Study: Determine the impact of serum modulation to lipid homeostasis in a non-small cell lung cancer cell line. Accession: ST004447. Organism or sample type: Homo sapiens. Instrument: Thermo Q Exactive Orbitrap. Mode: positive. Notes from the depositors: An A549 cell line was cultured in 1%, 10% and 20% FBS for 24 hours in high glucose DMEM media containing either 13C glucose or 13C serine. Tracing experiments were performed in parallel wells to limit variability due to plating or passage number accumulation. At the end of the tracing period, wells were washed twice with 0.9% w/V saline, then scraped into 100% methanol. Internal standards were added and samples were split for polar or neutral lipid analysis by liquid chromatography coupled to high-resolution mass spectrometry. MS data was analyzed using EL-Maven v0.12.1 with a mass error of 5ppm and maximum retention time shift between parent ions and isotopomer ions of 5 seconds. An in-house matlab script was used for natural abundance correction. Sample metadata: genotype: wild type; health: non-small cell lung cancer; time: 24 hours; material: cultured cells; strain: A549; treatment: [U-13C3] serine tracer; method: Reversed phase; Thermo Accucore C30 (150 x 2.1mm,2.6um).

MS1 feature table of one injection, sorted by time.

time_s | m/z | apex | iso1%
166 | 295.227 | 1.1e5 | -
167 | 330.264 | 9.6e4 | -
170 | 230.248 | 4.7e5 | -
171 | 301.285 | 2.9e5 | 16
171 | 360.274 | 8.8e4 | -
171 | 329.175 | 8.7e4 | -
172 | 240.232 | 3.9e5 | -
172 | 290.269 | 1.4e5 | -
172 | 313.237 | 8.2e4 | -
172 | 343.295 | 3.6e5 | 20
173 | 430.316 | 8.1e4 | -
183 | 279.232 | 1.0e5 | -
187 | 297.242 | 9.9e4 | -
198 | 374.290 | 8.3e4 | -
203 | 372.311 | 8.5e4 | -
210 | 313.321 | 1.3e5 | -
211 | 312.230 | 2.2e5 | -
214 | 315.195 | 9.6e4 | -
223 | 268.263 | 2.0e5 | -
224 | 371.326 | 3.5e5 | 22
226 | 399.250 | 2.3e5 | -
226 | 329.316 | 1.1e5 | -
229 | 468.308 | 1.1e5 | 26
234 | 496.303 | 8.8e4 | -
239 | 240.268 | 1.0e5 | -
246 | 334.337 | 1.6e5 | -
248 | 494.324 | 2.5e5 | 23
249 | 264.253 | 2.1e5 | 17
251 | 247.227 | 2.6e5 | 13
253 | 292.284 | 1.1e5 | -
253 | 269.208 | 8.3e4 | -
259 | 522.319 | 2.2e5 | -
264 | 289.323 | 2.9e5 | -
264 | 307.333 | 2.0e5 | -
266 | 502.293 | 3.8e5 | -
267 | 544.340 | 1.3e5 | 33
269 | 282.279 | 9.5e4 | 18
271 | 503.296 | 9.7e4 | 49
274 | 554.288 | 8.3e4 | 33
276 | 572.334 | 1.4e5 | -
286 | 332.201 | 1.0e5 | -
287 | 488.359 | 2.7e5 | -
288 | 531.291 | 1.1e5 | -
290 | 530.288 | 4.0e5 | -
290 | 360.232 | 3.6e5 | -
293 | 361.235 | 9.8e4 | -
294 | 330.336 | 1.0e5 | -
298 | 445.308 | 1.6e5 | -
300 | 309.349 | 2.0e5 | 17
313 | 322.295 | 9.3e4 | -
330 | 311.294 | 8.2e4 | -
354 | 531.351 | 8.6e4 | -
358 | 498.346 | 1.0e5 | -
361 | 530.347 | 2.8e5 | -
361 | 485.289 | 1.8e5 | 31
362 | 502.316 | 2.2e5 | -
363 | 518.322 | 1.0e5 | -
367 | 556.442 | 8.5e4 | -
368 | 524.334 | 3.5e5 | 24
370 | 468.389 | 8.7e4 | -
379 | 480.308 | 1.8e5 | -
384 | 363.310 | 9.7e4 | -
388 | 424.363 | 9.5e4 | -
389 | 523.359 | 2.9e5 | -
392 | 380.337 | 1.2e5 | -
397 | 551.354 | 2.0e5 | -
399 | 336.310 | 2.5e5 | 18
399 | 319.284 | 1.9e5 | -
399 | 554.176 | 1.1e5 | -
408 | 275.258 | 2.3e5 | -
409 | 292.284 | 2.1e5 | -
416 | 504.334 | 1.3e5 | -
417 | 508.303 | 2.0e5 | -
419 | 753.448 | 8.4e4 | -
428 | 480.345 | 1.1e5 | -
443 | 482.360 | 3.6e5 | -
446 | 483.364 | 8.1e4 | -
455 | 510.355 | 8.4e4 | -
458 | 438.298 | 1.2e5 | -
460 | 330.246 | 5.3e5 | -
462 | 331.249 | 9.9e4 | -
467 | 358.367 | 1.9e5 | 23
478 | 474.343 | 9.9e4 | -
482 | 473.340 | 4.3e5 | -
499 | 356.261 | 1.2e5 | -
533 | 430.389 | 1.2e5 | -
534 | 353.341 | 1.3e5 | -
543 | 270.315 | 5.4e5 | 18
554 | 650.438 | 3.3e5 | 37
571 | 676.454 | 1.3e5 | -
578 | 546.353 | 1.1e5 | -
596 | 550.386 | 1.1e5 | -
596 | 482.324 | 9.4e4 | 34
603 | 408.368 | 8.5e4 | -
607 | 311.294 | 1.0e5 | 25
617 | 364.342 | 1.1e5 | -
626 | 320.315 | 1.1e5 | -
638 | 629.195 | 1.1e5 | -
638 | 532.366 | 9.9e4 | 30
640 | 628.194 | 2.0e5 | -
655 | 386.326 | 2.3e5 | -
655 | 226.180 | 4.1e5 | -
655 | 228.195 | 3.8e5 | -
655 | 209.153 | 2.5e5 | -
657 | 408.308 | 6.8e5 | 20
657 | 244.190 | 4.1e5 | 13
657 | 424.282 | 2.7e5 | 21
657 | 250.177 | 1.3e5 | -
658 | 508.376 | 1.4e5 | 26
660 | 473.281 | 1.1e5 | -
676 | 510.392 | 1.8e5 | 30
686 | 544.421 | 4.7e5 | 16
688 | 466.329 | 1.3e5 | -
694 | 340.393 | 1.3e5 | -
695 | 358.277 | 3.7e5 | -
703 | 502.374 | 1.0e5 | -
705 | 298.310 | 1.6e5 | 26
706 | 250.177 | 1.3e5 | -
707 | 501.371 | 4.0e5 | -
707 | 229.199 | 9.9e4 | -
709 | 244.190 | 6.6e5 | 15
709 | 424.282 | 2.2e5 | -
709 | 386.326 | 2.5e5 | -
709 | 226.180 | 2.4e5 | -
710 | 209.153 | 1.2e5 | -
710 | 408.308 | 5.5e5 | 21
717 | 523.299 | 1.6e5 | -
727 | 297.278 | 1.6e5 | -
727 | 402.357 | 1.2e5 | 22
738 | 395.388 | 2.8e5 | 27
738 | 412.415 | 1.3e5 | 30
739 | 339.287 | 1.5e5 | -
740 | 440.446 | 9.8e4 | -
748 | 295.299 | 1.5e5 | -
748 | 678.469 | 1.1e5 | -
751 | 379.318 | 8.9e4 | -
752 | 284.294 | 1.3e5 | -
752 | 393.297 | 1.1e5 | -
754 | 298.310 | 1.2e5 | -
759 | 310.310 | 2.9e5 | -
761 | 442.425 | 9.5e4 | 33
762 | 631.192 | 8.3e4 | -
764 | 629.195 | 3.4e5 | -
767 | 630.192 | 2.1e5 | -
773 | 482.456 | 1.2e5 | 30
773 | 210.084 | 1.0e5 | -
774 | 422.326 | 8.8e4 | -
774 | 1193.819 | 8.1e4 | 93
774 | 465.429 | 1.3e5 | -
774 | 455.295 | 1.3e5 | -
774 | 373.098 | 1.1e5 | -
775 | 826.618 | 6.2e5 | 55
775 | 279.158 | 3.7e5 | -
775 | 542.404 | 1.3e5 | 34
775 | 464.372 | 1.0e5 | 24
775 | 449.336 | 9.2e4 | -
776 | 435.321 | 8.7e4 | -
776 | 454.292 | 4.3e5 | -
777 | 547.360 | 1.7e5 | 35
777 | 522.204 | 1.6e5 | -
777 | 552.402 | 1.4e5 | 35
777 | 492.403 | 8.5e4 | -
782 | 350.326 | 1.1e5 | -
784 | 298.310 | 3.3e5 | 18
787 | 393.297 | 3.3e5 | 24
787 | 703.213 | 2.3e5 | 61
787 | 416.373 | 3.7e5 | 21
788 | 371.315 | 6.3e5 | 21
789 | 388.342 | 3.3e5 | -
789 | 311.294 | 3.2e5 | 18
790 | 341.305 | 1.3e5 | 20
791 | 336.326 | 4.0e5 | 20
792 | 596.328 | 4.7e5 | 22
794 | 369.351 | 1.1e5 | -
797 | 312.326 | 3.6e5 | 21
812 | 637.468 | 8.4e4 | 66
813 | 401.341 | 1.2e5 | 25
817 | 538.145 | 1.7e5 | -
817 | 313.321 | 2.9e5 | -
817 | 615.454 | 9.2e4 | 65
821 | 312.326 | 1.8e5 | -
825 | 704.211 | 3.5e5 | -
826 | 429.088 | 1.4e5 | -
826 | 540.498 | 1.1e5 | 41
827 | 549.919 | 8.3e4 | -
828 | 703.214 | 5.2e5 | -
828 | 705.211 | 1.4e5 | -
830 | 549.416 | 1.2e5 | -
840 | 383.330 | 8.6e4 | -
841 | 441.334 | 2.1e5 | -
841 | 459.415 | 8.5e4 | -
843 | 554.515 | 1.0e5 | 32
846 | 749.543 | 1.8e5 | -
850 | 494.360 | 1.7e5 | 23
850 | 407.349 | 8.9e4 | -
851 | 342.336 | 1.2e5 | 24
854 | 460.415 | 1.4e5 | 34
854 | 425.377 | 8.2e4 | -
856 | 435.419 | 9.9e4 | 31
858 | 343.368 | 8.9e4 | -
861 | 623.644 | 1.5e5 | 43
861 | 510.487 | 1.1e5 | 32
861 | 334.307 | 3.1e5 | 21
863 | 749.543 | 3.7e5 | 42
863 | 437.435 | 3.9e5 | 29
863 | 454.461 | 2.8e5 | 31
863 | 482.493 | 1.4e5 | 39
864 | 459.417 | 9.8e4 | -
866 | 596.222 | 3.4e5 | 40
869 | 652.491 | 3.6e5 | 36
869 | 598.219 | 8.7e4 | -
874 | 397.147 | 6.8e5 | 15
874 | 338.253 | 1.8e5 | -
874 | 420.222 | 1.7e5 | -
874 | 338.217 | 1.5e5 | -
874 | 389.251 | 8.4e4 | -
874 | 512.379 | 8.1e4 | -
877 | 489.428 | 1.3e5 | -
878 | 484.472 | 1.9e5 | 31
879 | 512.504 | 1.1e5 | -
882 | 524.504 | 1.8e5 | -
882 | 507.477 | 1.6e5 | 31
882 | 552.196 | 1.1e5 | 100
884 | 367.318 | 4.2e5 | 21
885 | 678.506 | 6.6e5 | 39
885 | 613.163 | 2.4e5 | -
885 | 640.412 | 1.5e5 | 43
886 | 623.386 | 2.6e5 | 35
886 | 668.443 | 1.6e5 | 49
886 | 329.157 | 1.5e5 | -
887 | 614.161 | 1.4e5 | 50
887 | 647.511 | 8.2e4 | 42
888 | 282.279 | 9.6e4 | -
888 | 341.156 | 9.2e4 | -
888 | 240.232 | 8.7e4 | -
889 | 821.354 | 3.0e5 | 36
889 | 758.285 | 5.8e5 | 29
889 | 793.322 | 2.1e5 | 34
889 | 722.532 | 1.5e5 | 57
890 | 376.297 | 3.5e5 | 29
890 | 798.278 | 3.5e5 | 33
890 | 268.263 | 1.2e5 | -
890 | 1113.629 | 8.7e4 | -
890 | 254.247 | 8.3e4 | -
890 | 303.304 | 2.3e5 | -
891 | 746.520 | 1.0e5 | 54
891 | 472.436 | 9.5e4 | -
892 | 819.338 | 5.1e5 | 34
893 | 612.163 | 5.6e5 | -
893 | 791.307 | 4.1e5 | 32
893 | 796.262 | 3.8e5 | 30
893 | 362.330 | 1.1e5 | -
893 | 369.336 | 1.0e5 | -
893 | 554.515 | 9.7e4 | -
893 | 809.317 | 8.9e4 | -
894 | 804.262 | 8.1e4 | -
895 | 728.522 | 3.6e5 | 47
902 | 650.475 | 1.8e5 | 44
902 | 606.449 | 1.3e5 | -
903 | 673.527 | 1.8e5 | -
904 | 889.499 | 6.8e5 | 49
904 | 911.480 | 3.4e5 | 54
905 | 385.273 | 6.4e5 | 23
905 | 419.315 | 5.1e5 | 26
905 | 407.269 | 9.6e4 | -
905 | 867.517 | 1.9e5 | 57
905 | 433.331 | 1.4e5 | -
905 | 674.530 | 8.4e4 | -
906 | 488.394 | 9.3e4 | -
907 | 704.522 | 2.4e5 | -
907 | 647.422 | 2.4e5 | 42
908 | 350.341 | 8.7e4 | -
909 | 810.528 | 1.2e5 | 52
909 | 705.525 | 8.2e4 | -
910 | 464.373 | 1.9e5 | -
915 | 676.490 | 2.2e5 | 42
915 | 682.459 | 1.5e5 | 38
915 | 665.432 | 1.0e5 | 43
916 | 666.506 | 1.3e5 | 37
916 | 710.490 | 1.3e5 | 53
918 | 441.297 | 2.4e5 | -
918 | 860.543 | 9.7e4 | 50
920 | 758.285 | 8.5e4 | -
921 | 791.307 | 2.1e5 | -
921 | 582.544 | 1.3e5 | 43
924 | 886.559 | 2.7e5 | 51
928 | 836.542 | 8.5e4 | 54
929 | 670.241 | 4.6e5 | 46
929 | 692.522 | 1.3e5 | -
930 | 791.307 | 2.5e5 | 29
930 | 796.262 | 1.1e5 | -
931 | 819.338 | 1.3e5 | 42
932 | 398.362 | 8.9e4 | -
932 | 672.238 | 1.3e5 | -
934 | 661.526 | 1.1e5 | 45
936 | 666.427 | 2.1e5 | -
936 | 388.357 | 8.5e4 | -
937 | 649.401 | 2.3e5 | 43
937 | 694.458 | 1.5e5 | 47
938 | 667.430 | 9.0e4 | -
939 | 463.378 | 8.7e4 | -
941 | 739.505 | 8.5e4 | -
942 | 774.280 | 1.8e5 | 33
942 | 791.307 | 3.8e5 | 28
942 | 819.339 | 1.2e5 | 45
942 | 796.262 | 1.0e5 | -
944 | 793.322 | 1.2e5 | 34
945 | 758.285 | 1.1e5 | -
945 | 876.289 | 1.1e5 | 37
945 | 891.514 | 8.1e4 | 74
946 | 686.182 | 5.7e5 | 59
946 | 724.506 | 5.3e5 | 46
946 | 701.429 | 2.2e5 | 60
946 | 735.564 | 1.2e5 | 32
946 | 886.558 | 3.2e5 | 56
947 | 874.273 | 2.7e5 | 30
947 | 891.301 | 1.0e5 | -
948 | 724.548 | 2.5e5 | 40
948 | 626.215 | 1.5e5 | -
948 | 919.331 | 1.0e5 | 37
950 | 649.401 | 3.5e5 | 40
950 | 477.466 | 1.4e5 | 25
951 | 752.521 | 1.8e5 | 47
956 | 524.540 | 1.5e5 | 42
957 | 496.508 | 4.1e5 | 31
957 | 702.505 | 5.8e5 | 37
957 | 479.482 | 4.1e5 | 35
957 | 354.372 | 9.9e4 | -
957 | 828.252 | 8.9e4 | -
958 | 791.307 | 5.9e5 | 30
958 | 819.338 | 1.5e5 | 36
958 | 851.327 | 1.0e5 | -
958 | 796.262 | 1.0e5 | -
958 | 283.069 | 2.6e5 | -
958 | 774.281 | 2.3e5 | 36
958 | 636.496 | 2.0e5 | 35
958 | 501.463 | 9.4e4 | -
959 | 823.297 | 1.8e5 | 33
959 | 717.553 | 1.6e5 | 41
959 | 447.346 | 9.5e4 | -
959 | 647.422 | 5.0e5 | 40
959 | 726.485 | 1.8e5 | 39
962 | 758.285 | 1.2e5 | 33
962 | 793.322 | 1.2e5 | 34
962 | 512.504 | 9.0e4 | -
962 | 566.456 | 8.2e4 | -
963 | 549.524 | 1.1e5 | 37
964 | 566.552 | 1.9e5 | -
964 | 594.581 | 9.8e4 | -
965 | 750.563 | 4.4e5 | 44
965 | 662.511 | 2.0e5 | -
965 | 531.474 | 1.7e5 | 41
965 | 690.506 | 1.2e5 | -
965 | 888.574 | 1.0e5 | 59
965 | 526.519 | 3.0e5 | 29
965 | 509.492 | 1.1e5 | -
966 | 554.551 | 1.1e5 | 42
967 | 812.543 | 3.9e5 | 48
967 | 817.498 | 1.2e5 | 50
970 | 492.441 | 2.3e5 | 29
970 | 645.272 | 1.6e5 | -
970 | 332.331 | 1.1e5 | -
970 | 712.526 | 1.1e5 | -
970 | 675.507 | 1.1e5 | -
970 | 519.242 | 8.5e4 | -
970 | 591.225 | 8.2e4 | -
973 | 340.357 | 3.0e5 | -
973 | 596.560 | 1.0e5 | 40
974 | 843.514 | 4.2e5 | 51
974 | 385.273 | 1.7e5 | -
975 | 819.338 | 3.9e5 | 31
975 | 796.262 | 3.5e5 | 31
975 | 776.579 | 2.2e5 | 45
975 | 807.557 | 1.8e5 | -
975 | 821.532 | 1.3e5 | 61
975 | 812.236 | 8.6e4 | -
975 | 776.296 | 4.2e5 | 33
975 | 758.285 | 2.3e5 | 37
975 | 865.495 | 2.2e5 | 50
975 | 339.289 | 2.0e5 | -
977 | 798.278 | 1.9e5 | 36
977 | 821.354 | 1.2e5 | 37
977 | 800.519 | 8.2e4 | -
977 | 728.521 | 6.2e5 | 42
979 | 804.610 | 1.5e5 | -
979 | 711.875 | 1.2e5 | 104
980 | 1378.779 | 3.1e5 | 77
980 | 1356.796 | 1.7e5 | 85
980 | 716.461 | 9.5e4 | 50
981 | 758.446 | 9.8e4 | -
981 | 750.563 | 5.5e5 | 43
981 | 768.474 | 8.8e4 | -
982 | 730.527 | 1.6e5 | -
983 | 746.257 | 1.9e5 | -
983 | 738.484 | 1.3e5 | 49
984 | 1154.722 | 8.5e4 | 90
985 | 744.259 | 4.3e5 | 67
985 | 826.534 | 1.4e5 | -
985 | 1170.745 | 9.7e4 | 68
985 | 544.457 | 8.6e4 | -
